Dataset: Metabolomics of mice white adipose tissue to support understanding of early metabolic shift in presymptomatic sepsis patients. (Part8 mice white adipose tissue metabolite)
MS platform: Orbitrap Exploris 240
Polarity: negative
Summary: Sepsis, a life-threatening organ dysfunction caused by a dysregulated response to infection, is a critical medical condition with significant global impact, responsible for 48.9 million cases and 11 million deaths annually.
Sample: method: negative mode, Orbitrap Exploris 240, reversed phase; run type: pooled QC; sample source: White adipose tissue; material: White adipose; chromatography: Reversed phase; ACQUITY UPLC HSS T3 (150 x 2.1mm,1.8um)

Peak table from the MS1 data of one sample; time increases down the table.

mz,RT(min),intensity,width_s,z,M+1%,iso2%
312.836,10.69,4.4e4,7,-,-,-
165.844,10.69,4.3e4,86,-,-,-
125.870,10.69,3.4e4,19,-,-,-
276.874,10.70,5.1e4,168,-,-,-
384.874,10.70,4.5e4,13,-,-,-
550.800,10.70,4.2e4,16,-,-,-
522.777,10.71,4.3e4,8,-,-,-
182.902,10.71,3.2e4,18,-,-,-
513.310,10.73,1.2e5,4,1,40,-
393.894,10.73,5.5e4,11,-,-,-
362.941,10.73,4.4e4,16,-,-,-
556.720,10.73,3.8e4,11,-,-,-
214.926,10.73,3.5e4,11,-,-,-
320.834,10.74,4.8e4,24,-,-,-
530.792,10.74,3.5e4,10,-,-,-
102.934,10.75,8.2e4,12,-,-,-
162.934,10.75,4.1e4,14,-,-,-
778.710,10.75,3.4e4,4,-,-,-
219.951,10.77,1.4e5,6,-,-,-
237.873,10.77,4.4e4,27,-,-,-
178.904,10.79,3.7e4,5,-,-,-
219.951,10.80,1.2e5,5,-,-,-
176.949,10.80,4.7e4,26,-,-,-
576.862,10.80,3.6e4,20,-,-,-
276.896,10.80,3.3e4,19,-,-,-
321.210,10.81,1.0e5,4,-,-,-
233.890,10.81,4.0e4,20,-,-,-
330.899,10.81,3.5e4,10,-,-,-
407.879,10.81,3.4e4,10,-,-,-
343.893,10.81,3.2e4,5,-,-,-
189.940,10.82,4.3e4,19,-,-,-
141.936,10.82,3.7e4,3,-,-,-
126.905,10.82,3.4e4,5,-,-,-
617.767,10.83,3.7e4,16,-,-,-
209.923,10.84,9.0e4,120,-,-,-
134.895,10.84,8.9e4,6,-,-,-
121.905,10.84,6.0e4,19,-,-,-
241.914,10.84,5.1e4,18,-,-,-
147.947,10.84,4.8e4,13,-,-,-
83.931,10.84,4.4e4,33,-,-,-
